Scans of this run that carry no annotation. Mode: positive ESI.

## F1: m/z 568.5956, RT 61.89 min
top (above 50% of base peak) at m/z 267.3031 268.2947 550.6828.
high (20-50%) at m/z 301.3473 549.7111.
mid (5-20%) at m/z 269.2812 296.3680 328.3803 505.5759 551.6378.

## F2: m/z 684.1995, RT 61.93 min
top (above 50% of base peak) at m/z 341.0164 355.0688 359.0272.
high (20-50%) at m/z 149.0443 221.0835 225.0422 429.0869.
mid (5-20%) at m/z 147.0651 207.0317 223.0629 239.0940 266.9982 281.0501 285.0085 299.0607 400.9831 475.0013.
low (below 5%) at m/z 418.9940.

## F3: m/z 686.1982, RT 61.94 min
top (above 50% of base peak) at m/z 149.0441 221.0835 341.0160 342.0164 343.0140 355.0688 357.0661 359.0270 361.0242 431.0853.
high (20-50%) at m/z 223.0789 225.0425 239.0939 281.0500 356.0693 360.0274 402.9812 429.0872.

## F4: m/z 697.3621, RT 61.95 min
top (above 50% of base peak) at m/z 323.3080 680.2072.
high (20-50%) at m/z 340.0954.
mid (5-20%) at m/z 305.2527 311.2473 641.5061 679.0784.
low (below 5%) at m/z 312.3539 566.6930 678.2425.

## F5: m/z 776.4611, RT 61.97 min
top (above 50% of base peak) at m/z 184.0726.
mid (5-20%) at m/z 124.9993 146.9812 185.0763 652.5983.
low (below 5%) at m/z 186.0769.

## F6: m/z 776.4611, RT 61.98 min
top (above 50% of base peak) at m/z 184.0408 635.6161 652.6292.
mid (5-20%) at m/z 185.0261 591.6086 633.6323 634.6503.
low (below 5%) at m/z 186.1022 392.2635 733.5726 758.7268 759.6938.

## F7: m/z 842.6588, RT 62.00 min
top (above 50% of base peak) at m/z 184.0577 657.5938.
mid (5-20%) at m/z 495.3884 824.7807.
low (below 5%) at m/z 184.9957 383.2252 399.3011 467.4725 511.4144.

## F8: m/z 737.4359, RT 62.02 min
top (above 50% of base peak) at m/z 379.4145 381.4448 720.2590.
high (20-50%) at m/z 321.9991 361.3786 380.4184.
mid (5-20%) at m/z 323.0889 324.0930 362.4197 718.8997.
low (below 5%) at m/z 604.7079 702.5639.

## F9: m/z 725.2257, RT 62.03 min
top (above 50% of base peak) at m/z 364.3836 669.5620 707.8336.
high (20-50%) at m/z 351.4218 365.3144 425.4084 451.4142 577.5759 578.6817 668.5616 706.7814 708.6404.
mid (5-20%) at m/z 340.1594 349.3778 426.5149 452.4495 627.5734 666.6193.

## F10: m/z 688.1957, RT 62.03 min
top (above 50% of base peak) at m/z 343.0142 357.0664 361.0246.
high (20-50%) at m/z 149.0443 221.0837 223.0793 255.2309 341.0170 342.0164 344.0149 345.0117 358.0652 359.0598 360.0276 362.0252 363.0228 431.0864 433.0834.

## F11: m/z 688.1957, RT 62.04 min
top (above 50% of base peak) at m/z 431.1381 432.1335 433.1162 671.5180.
high (20-50%) at m/z 311.3158 357.1166 430.1887.
mid (5-20%) at m/z 255.2871 283.2400 341.0911 342.1136 343.0666 344.1839 356.0875 358.1386 359.1361 429.1692 669.8131.

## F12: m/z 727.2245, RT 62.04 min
top (above 50% of base peak) at m/z 475.3038 709.6824.
high (20-50%) at m/z 388.3511 419.3041 670.6660 671.6005 708.8162.
mid (5-20%) at m/z 281.3149 309.3191 363.2689 387.3676 426.3871 453.4594 454.3583 468.4316 586.7186 625.6802 710.5691.

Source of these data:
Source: Homo sapiens
Mass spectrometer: LTQ Orbitrap Velos
Study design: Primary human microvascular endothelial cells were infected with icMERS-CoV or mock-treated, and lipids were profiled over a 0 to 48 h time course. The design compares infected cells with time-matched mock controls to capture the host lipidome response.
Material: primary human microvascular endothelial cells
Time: 36 h
Method: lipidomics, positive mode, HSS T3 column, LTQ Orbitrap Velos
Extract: MPLEx chloroform phase (lipids)
Treatment: icMERS-CoV infection
Study: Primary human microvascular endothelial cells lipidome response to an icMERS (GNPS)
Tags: omics, lipidomics, MERS-CoV
